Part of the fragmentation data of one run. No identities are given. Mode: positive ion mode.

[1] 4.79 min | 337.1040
337.1063|100 297.9031|18 321.8670|17 254.8595|17 303.0223|16 289.2330|15 275.2162|14 317.2001|14 119.0840|13 170.9634|12 80.9472|11 259.1503|11 335.1857|11 315.1215|10 334.3877|6 224.8283|5

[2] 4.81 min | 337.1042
337.1058|100 225.1002|20 269.1480|19 143.1054|16 280.3510|16 306.9943|14 316.9023|13 325.0153|10 161.1309|4

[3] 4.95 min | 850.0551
808.0035|100 808.9890|50 747.5022|35 360.9188|32 564.9742|29 471.0477|27 686.9969|27 846.7375|27 337.9845|24 610.8427|24 269.9327|23 328.9657|21 359.9457|20 379.0461|20 563.9049|20 676.9701|20 299.9346|19 347.9680|19

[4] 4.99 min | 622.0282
622.0305|100 270.0046|27 519.9779|19 314.9484|19 308.9654|17 309.9463|17 393.9662|17 478.9644|17 620.0220|16 300.8700|15 247.9257|14 539.0176|14 540.0197|14 248.9805|14 362.9595|14 382.7696|14 367.1259|13 446.7501|13

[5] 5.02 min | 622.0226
622.0242|100 421.2590|23 227.9839|21 331.9545|21 476.0014|21 289.9383|20 281.1053|17 340.8282|15 361.2658|14 478.0108|14 558.0001|14 268.9784|13 353.9187|13 393.9744|13 247.9260|10 391.2005|10 534.3538|9 313.9352|9

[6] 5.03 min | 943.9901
943.9940|100 836.7949|18 265.1350|13 460.4799|13 754.7458|13 724.9279|11 163.0402|10 348.8494|10 426.1660|8 701.3586|8 236.8825|8 466.9770|7 789.0757|7 869.6306|7 907.0643|7 653.0453|6 744.5822|6 933.9631|6

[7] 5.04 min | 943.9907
943.9893|100 841.6337|27 521.7729|16 269.1642|15 941.2485|15 424.4772|14 675.6698|14 745.0211|13 338.9112|12 868.8070|12 404.4944|11 509.9182|11 704.6469|10 770.9871|10 547.9404|10 754.1428|10 740.1911|9 941.9757|9

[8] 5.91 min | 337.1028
337.1051|100 315.0085|19 237.1091|17 295.2316|17 335.1749|14 209.0705|12 278.2043|12 320.8354|12 82.9410|10 240.2010|4

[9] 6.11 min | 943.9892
943.9846|100 365.0036|19 799.0356|17 386.9852|17 516.9217|16 293.1786|15 753.9409|14 941.5729|14 680.6436|14 388.9897|13 873.0449|13 941.0047|13 936.7394|12 568.8814|12 799.8013|11 908.6174|11 640.8171|8 587.0115|8

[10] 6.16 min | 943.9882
943.9999|100 783.6241|14 554.7442|10 933.9557|10 812.1544|9 832.3292|9 593.0435|8 941.4626|8 926.9759|8 652.1439|7 430.0799|5 881.1307|5 551.2039|5 677.9496|5 754.5259|5

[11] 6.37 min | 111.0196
97.0287|100 100.0393|100 99.0161|97 102.0330|97 88.0260|72 75.9456|42

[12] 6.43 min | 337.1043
337.1026|100 310.8098|21 175.1289|19 139.0161|18 234.0771|17 238.0732|15 213.1040|15 335.1971|14 270.8729|12

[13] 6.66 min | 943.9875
943.9935|100 476.4272|26 382.8439|24 475.9883|21 233.1760|20 556.6837|20 860.6622|17 619.6159|15 223.0970|14 839.0831|14 886.7504|14 220.9279|13 829.7352|13 456.7480|12 557.0878|12 686.8983|12 834.9693|12 596.6918|11

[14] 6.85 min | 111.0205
108.5199|100 99.5341|37 88.0037|30 108.5386|27 100.5100|23 90.5078|22 97.5139|20 109.5152|19 87.9757|10

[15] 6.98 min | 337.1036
337.1035|100 259.9207|30 184.8939|25 168.8739|22 278.8960|22 319.8591|21 280.1179|20 191.0589|19 280.1679|19 321.3996|19 219.0288|18 149.0188|15 303.1684|14 179.0990|11 246.0451|5

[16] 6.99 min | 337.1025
337.1038|100 303.1542|22 156.8746|17 264.2017|14 225.0136|12

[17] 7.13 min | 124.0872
124.0876|100 124.0374|18

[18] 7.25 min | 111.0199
101.0558|100 101.0738|54

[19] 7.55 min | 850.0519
807.9979|100 850.0552|43 80.9562|37 675.9756|37 676.0403|29 266.9244|26 658.6547|26 790.9835|26 648.7818|25 561.9866|25 243.9408|24 254.9804|24 328.9657|24 847.9781|24 461.0266|23 431.9474|22 658.1641|22 295.1494|21

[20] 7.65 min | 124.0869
124.0877|100 123.0933|39 123.9663|29 124.0395|20

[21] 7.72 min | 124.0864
124.0884|100 107.0623|21 106.0652|15

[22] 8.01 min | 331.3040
331.3034|100 93.0354|49 313.2927|38 134.0686|35 329.1893|31 95.0104|30 127.0920|30 263.2311|28 318.2185|28 118.0733|24 289.8055|24 294.9575|22 149.0597|21 121.0675|20 146.1034|20 271.7743|20 315.2838|20 329.2177|20

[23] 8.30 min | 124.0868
124.0873|100 124.0358|34 123.0922|12 124.0606|12 123.9657|11

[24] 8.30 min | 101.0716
101.0702|100 101.0318|32 101.0879|25 101.1079|25

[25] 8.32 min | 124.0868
124.0882|100 123.9687|12 123.0922|8 124.3659|6

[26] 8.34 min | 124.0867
124.0885|100 86.1619|3

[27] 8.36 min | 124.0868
124.0864|100 83.0607|26

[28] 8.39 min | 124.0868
124.0871|100 97.0816|11

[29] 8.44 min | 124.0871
124.0880|100 99.6632|3

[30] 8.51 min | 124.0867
124.0893|100 122.0624|11 84.0584|9 83.0626|7

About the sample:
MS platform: maXis
Run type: blank
Method: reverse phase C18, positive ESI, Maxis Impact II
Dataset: Lululemon clothes study
Accession: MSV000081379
